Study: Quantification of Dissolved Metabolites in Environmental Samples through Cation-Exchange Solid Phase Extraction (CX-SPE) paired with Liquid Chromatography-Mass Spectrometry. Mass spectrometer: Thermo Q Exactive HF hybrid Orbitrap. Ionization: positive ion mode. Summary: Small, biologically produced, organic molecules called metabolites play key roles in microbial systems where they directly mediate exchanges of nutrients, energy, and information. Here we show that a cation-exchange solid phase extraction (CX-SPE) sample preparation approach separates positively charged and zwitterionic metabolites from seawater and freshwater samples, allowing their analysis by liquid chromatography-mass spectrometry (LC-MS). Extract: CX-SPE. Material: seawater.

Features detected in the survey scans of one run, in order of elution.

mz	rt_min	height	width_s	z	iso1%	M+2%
663.453	5.80	2.4e4	51	-	-	-
117.103	5.80	2.3e4	19	-	-	-
120.056	5.80	2.0e4	18	-	-	-
164.137	5.80	1.7e4	13	-	-	-
410.184	5.80	1.6e4	5	-	-	-
313.176	5.81	1.2e5	430	-	-	-
119.069	5.81	8.2e4	8	-	-	-
268.155	5.81	2.7e4	37	-	-	-
105.074	5.81	2.4e4	56	-	-	-
140.959	5.81	2.3e4	17	-	-	-
398.265	5.81	2.1e4	22	-	-	-
67.030	5.81	1.9e4	13	-	-	-
178.986	5.81	1.8e4	13	-	-	-
289.249	5.81	1.7e4	10	-	-	-
492.325	5.83	5.8e4	275	-	-	-
136.051	5.83	5.6e4	17	-	-	-
236.082	5.83	3.2e4	5	-	-	-
371.229	5.83	2.8e4	23	-	-	-
121.029	5.83	2.7e4	168	-	-	-
225.123	5.83	2.5e4	8	-	-	-
169.097	5.83	2.3e4	8	-	-	-
150.113	5.83	1.9e4	7	-	-	-
411.261	5.84	3.9e4	41	-	-	-
452.322	5.84	2.5e4	10	-	-	-
101.108	5.84	2.3e4	7	-	-	-
416.215	5.84	2.2e4	6	-	-	-
224.092	5.84	1.9e4	7	-	-	-
453.190	5.84	1.7e4	7	-	-	-
258.279	5.84	1.7e4	9	-	-	-
445.383	5.86	4.6e4	53	-	-	-
475.297	5.86	3.2e4	42	-	-	-
78.034	5.86	3.2e4	12	-	-	-
352.047	5.86	3.1e4	21	-	-	-
251.223	5.86	2.7e4	15	-	-	-
167.082	5.86	2.1e4	16	-	-	-
312.276	5.88	5.0e4	85	-	-	-
79.042	5.88	4.7e4	12	-	-	-
227.245	5.88	4.1e4	12	-	-	-
407.050	5.88	3.3e4	17	-	-	-
436.343	5.88	3.1e4	220	-	-	-
239.149	5.88	2.9e4	17	-	-	-
152.071	5.88	2.7e4	13	-	-	-
506.039	5.88	2.6e4	11	-	-	-
416.021	5.88	2.4e4	7	-	-	-
708.513	5.88	2.3e4	7	-	-	-
105.034	5.88	2.2e4	7	-	-	-
177.114	5.88	2.1e4	14	-	-	-
215.088	5.89	2.7e4	9	-	-	-
149.013	5.91	2.6e4	5	-	-	-
61.062	5.91	1.7e4	7	-	-	-
257.152	5.92	7.9e4	9	-	-	-
290.269	5.92	7.0e4	382	-	-	-
394.190	5.92	3.9e4	92	-	-	-
506.206	5.92	3.6e4	19	-	-	-
613.246	5.92	3.0e4	54	-	-	-
251.055	5.92	2.8e4	62	-	-	-
236.081	5.92	2.8e4	73	-	-	-
179.036	5.92	2.7e4	50	-	-	-
445.666	5.94	4.4e4	13	-	-	-
99.094	5.94	4.3e4	21	-	-	-
484.058	5.94	3.4e4	115	-	-	-
113.079	5.94	2.9e4	32	-	-	-
245.079	5.94	2.8e4	9	-	-	-
140.118	5.94	2.7e4	52	-	-	-
410.374	5.94	2.5e4	13	-	-	-
370.187	5.94	2.5e4	12	-	-	-
145.097	5.94	2.1e4	41	-	-	-
212.901	5.94	2.0e4	8	-	-	-
80.050	5.96	1.0e5	12	-	-	-
182.081	5.96	3.7e4	38	-	-	-
112.062	5.96	3.7e4	29	-	-	-
126.078	5.96	3.6e4	17	-	-	-
461.139	5.96	3.3e4	71	-	-	-
124.039	5.96	2.6e4	7	-	-	-
82.946	5.96	1.9e4	13	-	-	-
73.065	5.96	1.9e4	9	-	-	-
100.087	5.96	1.8e4	8	-	-	-
96.077	5.97	5.3e4	16	-	-	-
257.165	5.97	3.7e4	11	-	-	-
196.108	5.97	3.6e4	25	-	-	-
224.100	5.97	2.8e4	21	-	-	-
474.144	5.97	2.8e4	21	-	-	-
505.121	5.99	3.2e4	39	-	-	-
421.234	5.99	2.6e4	9	-	-	-
345.181	5.99	2.6e4	50	-	-	-
227.212	6.00	1.2e5	268	-	-	-
257.153	6.00	9.3e4	12	-	-	-
140.639	6.00	8.3e4	10	-	-	-
141.511	6.00	7.9e4	10	-	-	-
144.087	6.00	6.8e4	18	-	-	-
380.174	6.00	6.4e4	251	-	-	-
352.162	6.00	4.3e4	25	-	-	-
353.207	6.00	4.1e4	54	-	-	-
449.338	6.00	4.0e4	55	-	-	-
467.147	6.00	3.6e4	31	-	-	-
167.093	6.00	3.5e4	7	-	-	-
97.065	6.00	3.3e4	25	-	-	-
222.113	6.00	3.0e4	31	-	-	-
340.123	6.00	2.9e4	5	-	-	-
141.197	6.02	5.2e4	21	-	-	-
79.042	6.02	5.1e4	10	-	-	-
302.306	6.02	4.3e4	56	-	-	-
403.234	6.02	2.8e4	56	-	-	-
493.327	6.02	2.7e4	8	-	-	-
294.134	6.02	2.3e4	15	-	-	-
209.154	6.03	3.6e4	72	-	-	-
91.042	6.03	3.6e4	43	-	-	-
198.149	6.03	2.8e4	75	-	-	-
158.097	6.03	2.6e4	10	-	-	-
550.708	6.03	2.5e4	6	-	-	-
220.133	6.03	2.5e4	41	-	-	-
226.122	6.03	2.3e4	5	-	-	-
201.131	6.05	4.9e4	27	-	-	-
139.988	6.05	3.4e4	169	-	-	-
97.051	6.05	3.2e4	24	-	-	-
78.035	6.06	4.8e4	17	-	-	-
227.241	6.06	4.8e4	14	-	-	-
208.170	6.06	2.4e4	10	-	-	-
420.121	6.08	1.2e5	142	-	-	-
119.061	6.08	1.2e5	26	-	-	-
163.056	6.08	1.1e5	23	-	-	-
80.050	6.08	9.9e4	7	-	-	-
512.504	6.08	3.6e4	35	-	-	-
84.081	6.08	3.1e4	83	-	-	-
680.481	6.08	3.0e4	35	-	-	-
349.994	6.08	2.4e4	9	-	-	-
106.066	6.08	2.1e4	20	-	-	-
225.123	6.08	2.0e4	26	-	-	-
366.211	6.10	3.3e4	173	-	-	-
120.066	6.10	2.7e4	20	-	-	-
119.069	6.11	7.3e4	6	-	-	-
225.033	6.11	4.3e4	12	-	-	-
164.062	6.11	4.3e4	23	-	-	-
503.124	6.13	7.7e4	83	-	-	-
163.075	6.13	3.9e4	45	-	-	-
216.095	6.13	3.0e4	91	-	-	-
95.070	6.13	2.3e4	6	-	-	-
235.075	6.13	2.2e4	12	-	-	-
340.123	6.13	1.9e4	7	-	-	-
336.148	6.14	5.5e4	100	-	-	-
277.199	6.14	5.5e4	55	-	-	-
141.198	6.14	4.0e4	8	-	-	-
474.144	6.14	3.2e4	23	-	-	-
229.199	6.14	3.1e4	54	-	-	-
140.917	6.14	2.5e4	9	-	-	-
484.058	6.14	2.4e4	15	-	-	-
247.166	6.14	2.3e4	31	-	-	-
127.050	6.14	2.2e4	23	-	-	-
105.034	6.14	1.9e4	8	-	-	-
227.243	6.16	4.1e4	16	-	-	-
78.956	6.16	3.1e4	43	-	-	-
137.107	6.16	2.7e4	88	-	-	-
590.063	6.16	2.6e4	12	-	-	-
355.103	6.16	2.3e4	7	-	-	-
339.265	6.17	2.7e4	15	-	-	-
124.040	6.17	2.5e4	40	-	-	-
345.181	6.19	2.5e4	14	-	-	-
251.223	6.21	1.8e4	9	-	-	-
67.030	6.21	1.8e4	30	-	-	-
211.108	6.21	1.7e4	6	-	-	-
371.327	6.22	2.0e4	7	-	-	-
167.118	6.22	1.8e4	15	-	-	-
289.176	6.22	1.8e4	11	-	-	-
245.079	6.22	1.8e4	9	-	-	-
199.108	6.24	1.1e5	146	-	-	-
257.151	6.24	8.8e4	26	-	-	-
261.121	6.24	3.2e4	35	-	-	-
550.710	6.24	2.9e4	18	-	-	-
331.202	6.24	2.9e4	40	-	-	-
445.667	6.24	2.6e4	26	-	-	-
212.902	6.24	2.6e4	14	-	-	-
157.061	6.24	2.3e4	11	-	-	-
475.144	6.24	2.2e4	6	-	-	-
110.080	6.24	2.0e4	21	-	-	-
209.129	6.24	1.9e4	30	-	-	-
218.211	6.24	1.6e4	6	-	-	-
150.091	6.25	2.2e4	40	-	-	-
144.928	6.25	2.2e4	22	-	-	-
289.249	6.25	2.0e4	9	-	-	-
308.197	6.25	1.7e4	7	-	-	-
140.959	6.25	1.6e4	12	-	-	-
234.185	6.25	1.6e4	10	-	-	-
657.256	6.27	1.8e4	18	-	-	-
114.067	6.29	5.1e4	26	-	-	-
257.165	6.29	2.7e4	51	-	-	-
198.185	6.29	2.4e4	31	-	-	-
399.972	6.29	2.3e4	8	-	-	-
121.040	6.29	1.9e4	11	-	-	-
105.045	6.30	1.2e5	25	-	-	-
106.053	6.30	7.5e4	151	-	-	-
126.077	6.30	3.3e4	16	-	-	-
114.055	6.30	2.9e4	21	-	-	-
244.264	6.30	2.1e4	25	-	-	-
398.374	6.32	2.0e4	12	-	-	-
172.133	6.32	1.8e4	22	-	-	-
180.113	6.32	1.5e4	7	-	-	-
134.118	6.33	2.4e4	21	-	-	-
137.082	6.33	2.1e4	9	-	-	-
113.084	6.33	1.5e4	10	-	-	-
195.027	6.35	1.0e5	27	-	-	-
184.108	6.35	1.5e4	8	-	-	-
208.170	6.38	2.5e4	24	-	-	-
224.100	6.38	2.3e4	73	-	-	-
126.077	6.38	2.2e4	5	-	-	-
82.049	6.38	1.8e4	9	-	-	-
89.060	6.38	1.5e4	11	-	-	-
194.129	6.40	1.9e4	17	-	-	-
680.995	6.40	1.8e4	8	-	-	-
286.202	6.40	1.7e4	6	-	-	-
170.129	6.40	1.5e4	9	-	-	-
406.203	6.41	2.5e4	21	-	-	-
504.124	6.41	1.9e4	16	-	-	-
131.163	6.43	2.5e4	94	-	-	-
421.233	6.43	1.8e4	9	-	-	-
416.374	6.43	1.6e4	6	-	-	-
168.077	6.44	2.0e4	15	-	-	-
198.112	6.44	1.8e4	15	-	-	-
319.055	6.44	1.6e4	6	-	-	-
371.327	6.44	1.6e4	9	-	-	-
399.347	6.44	1.6e4	18	-	-	-
185.165	6.46	3.0e4	30	-	-	-
178.058	6.46	2.8e4	83	-	-	-
185.129	6.46	1.8e4	18	-	-	-
181.109	6.46	1.6e4	8	-	-	-
436.343	6.47	2.3e4	12	-	-	-
358.163	6.47	2.3e4	27	-	-	-
88.022	6.47	2.1e4	16	-	-	-
202.108	6.47	1.9e4	19	-	-	-
422.203	6.47	1.8e4	24	-	-	-
304.176	6.47	1.6e4	27	-	-	-
717.128	6.47	1.6e4	7	-	-	-
218.211	6.47	1.5e4	8	-	-	-
151.123	6.47	1.5e4	8	-	-	-
232.062	6.49	1.9e4	10	-	-	-
371.092	6.51	2.9e4	41	-	-	-
150.113	6.51	2.8e4	75	-	-	-
298.176	6.51	2.6e4	32	-	-	-
84.045	6.51	2.4e4	41	-	-	-
151.033	6.51	2.3e4	19	-	-	-
211.108	6.51	2.0e4	8	-	-	-
234.186	6.51	1.9e4	9	-	-	-
204.124	6.51	1.8e4	9	-	-	-
312.041	6.51	1.7e4	9	-	-	-
708.512	6.51	1.6e4	7	-	-	-
182.190	6.51	1.6e4	9	-	-	-
105.045	6.52	1.1e5	43	-	-	-
506.206	6.52	3.5e4	88	-	-	-
158.081	6.52	3.1e4	90	-	-	-
100.087	6.52	1.9e4	12	-	-	-
108.056	6.52	1.8e4	19	-	-	-
161.092	6.52	1.8e4	24	-	-	-
164.107	6.52	1.6e4	13	-	-	-
109.102	6.54	2.3e4	59	-	-	-
179.118	6.54	2.2e4	42	-	-	-
140.107	6.54	1.9e4	20	-	-	-
371.229	6.54	1.9e4	10	-	-	-
120.056	6.54	1.7e4	22	-	-	-
212.164	6.54	1.6e4	8	-	-	-
195.113	6.55	2.5e4	70	-	-	-
261.160	6.55	2.2e4	15	-	-	-
158.097	6.55	2.1e4	50	-	-	-
179.064	6.55	1.9e4	29	-	-	-
154.050	6.57	1.8e4	23	-	-	-
101.108	6.57	1.8e4	21	-	-	-
458.072	6.58	2.2e4	10	-	-	-
172.097	6.58	2.0e4	23	-	-	-
175.108	6.58	2.0e4	17	-	-	-
178.986	6.58	1.9e4	37	-	-	-
121.029	6.60	2.3e4	85	-	-	-
421.233	6.60	1.8e4	6	-	-	-
161.096	6.60	1.6e4	23	-	-	-
132.056	6.62	1.9e4	17	-	-	-
258.243	6.62	1.7e4	14	-	-	-
668.157	6.63	7.8e4	15	1	30	-
145.097	6.63	3.5e4	41	-	-	-
382.201	6.63	3.1e4	79	-	-	-
394.190	6.63	3.1e4	75	-	-	-
171.085	6.63	2.6e4	74	-	-	-
399.347	6.63	2.2e4	20	-	-	-
422.203	6.63	2.0e4	7	-	-	-
165.139	6.63	1.8e4	6	-	-	-
457.069	6.65	1.2e5	13	-	-	-
257.152	6.65	1.2e5	23	-	-	-
318.123	6.65	8.8e4	11	-	-	-
287.007	6.65	8.3e4	11	-	-	-
102.067	6.65	6.3e4	5	-	-	-
126.078	6.65	4.2e4	16	-	-	-
158.154	6.65	4.0e4	85	-	-	-
556.661	6.65	3.2e4	16	-	-	-
244.264	6.65	2.9e4	18	-	-	-
211.293	6.65	2.7e4	48	-	-	-
180.066	6.65	2.7e4	40	-	-	-
210.074	6.65	2.4e4	23	-	-	-
113.060	6.65	2.2e4	44	-	-	-
140.071	6.65	2.1e4	65	-	-	-
89.060	6.65	2.0e4	12	-	-	-
339.264	6.65	1.9e4	18	-	-	-
452.322	6.65	1.8e4	9	-	-	-
308.197	6.65	1.6e4	7	-	-	-
126.055	6.66	3.2e4	16	-	-	-
61.068	6.66	1.6e4	11	-	-	-
294.134	6.68	1.6e4	18	-	-	-
138.969	6.68	1.6e4	8	-	-	-
163.098	6.69	1.2e5	7	-	-	-
154.098	6.69	1.2e5	5	-	-	-
148.087	6.69	8.9e4	10	-	-	-
129.102	6.69	8.9e4	7	-	-	-
164.093	6.69	8.9e4	7	-	-	-
150.103	6.69	8.5e4	4	-	-	-
175.098	6.69	8.1e4	5	-	-	-
168.113	6.69	7.9e4	4	-	-	-
178.108	6.69	7.4e4	4	-	-	-
167.093	6.69	6.2e4	4	-	-	-
139.098	6.69	6.0e4	6	-	-	-
181.109	6.69	5.8e4	7	-	-	-
189.114	6.69	5.8e4	16	-	-	-
108.056	6.69	5.8e4	4	-	-	-
202.108	6.69	5.5e4	7	-	-	-
207.124	6.69	5.3e4	6	-	-	-
142.098	6.69	5.1e4	9	-	-	-
208.119	6.69	4.5e4	7	-	-	-
140.118	6.69	4.4e4	42	-	-	-
141.102	6.69	4.2e4	8	-	-	-
137.071	6.69	4.2e4	13	-	-	-
153.077	6.69	4.0e4	66	-	-	-
162.103	6.69	4.0e4	54	-	-	-
134.071	6.69	3.9e4	79	-	-	-
195.088	6.69	3.5e4	63	-	-	-
152.118	6.69	3.4e4	9	-	-	-
246.134	6.69	3.4e4	57	-	-	-
180.113	6.69	3.4e4	16	-	-	-
273.147	6.69	3.3e4	15	-	-	-
216.124	6.69	3.3e4	24	-	-	-
243.134	6.69	3.2e4	29	-	-	-
117.103	6.69	3.2e4	65	-	-	-
100.087	6.69	3.1e4	14	-	-	-
245.113	6.69	3.1e4	51	-	-	-
168.077	6.69	2.7e4	11	-	-	-
245.150	6.69	2.2e4	9	-	-	-
100.051	6.69	2.2e4	6	-	-	-
135.067	6.69	2.1e4	7	-	-	-
170.129	6.69	2.0e4	9	-	-	-
217.107	6.69	2.0e4	50	-	-	-
170.081	6.69	1.8e4	23	-	-	-
132.066	6.71	2.2e4	30	-	-	-
240.142	6.71	2.2e4	33	-	-	-
194.129	6.71	1.8e4	21	-	-	-
217.089	6.71	1.8e4	13	-	-	-
422.185	6.73	8.6e4	94	-	-	-
112.062	6.73	4.6e4	17	-	-	-
126.077	6.73	3.3e4	4	-	-	-
164.046	6.73	2.9e4	34	-	-	-
407.050	6.73	2.4e4	40	-	-	-
366.211	6.73	2.3e4	24	-	-	-
680.481	6.73	2.1e4	8	-	-	-
113.084	6.73	1.7e4	11	-	-	-
251.103	6.73	1.7e4	14	-	-	-
142.086	6.74	6.3e4	79	-	-	-
247.166	6.74	1.9e4	8	-	-	-
208.170	6.74	1.8e4	19	-	-	-
144.081	6.74	1.7e4	10	-	-	-
399.972	6.76	2.1e4	21	-	-	-
484.058	6.76	1.6e4	10	-	-	-
98.091	6.77	4.4e4	20	-	-	-
158.093	6.77	4.3e4	21	-	-	-
67.030	6.77	2.0e4	8	-	-	-
182.104	6.79	5.2e4	15	-	-	-
159.028	6.80	6.6e4	14	-	-	-
195.099	6.80	3.1e4	13	-	-	-
148.112	6.80	2.8e4	60	-	-	-
279.159	6.80	2.6e4	87	-	-	-
68.050	6.80	2.5e4	45	-	-	-
153.102	6.80	2.2e4	25	-	-	-
106.066	6.80	2.0e4	16	-	-	-
422.203	6.80	1.8e4	8	-	-	-
119.090	6.80	1.6e4	9	-	-	-
209.129	6.82	2.0e4	9	-	-	-
149.014	6.82	2.0e4	19	-	-	-
317.171	6.82	2.0e4	9	-	-	-
167.118	6.82	1.9e4	19	-	-	-
294.134	6.82	1.7e4	7	-	-	-
218.211	6.82	1.7e4	10	-	-	-
222.149	6.82	1.5e4	9	-	-	-
162.113	6.87	4.0e4	23	-	-	-
126.077	6.87	3.3e4	6	-	-	-
145.986	6.87	2.5e4	40	-	-	-
133.105	6.88	2.8e4	13	-	-	-
168.066	6.88	2.3e4	40	-	-	-
185.092	6.88	1.8e4	17	-	-	-
183.077	6.90	4.9e4	14	-	-	-
475.297	6.90	2.0e4	10	-	-	-
394.234	6.90	1.9e4	8	-	-	-
194.068	6.91	2.6e4	7	-	-	-
227.238	6.91	2.5e4	40	-	-	-
464.993	6.91	2.3e4	21	-	-	-
324.077	6.91	2.1e4	15	-	-	-
521.217	6.91	1.9e4	7	-	-	-
540.535	6.91	1.9e4	17	-	-	-
220.133	6.91	1.8e4	17	-	-	-
132.056	6.91	1.6e4	13	-	-	-
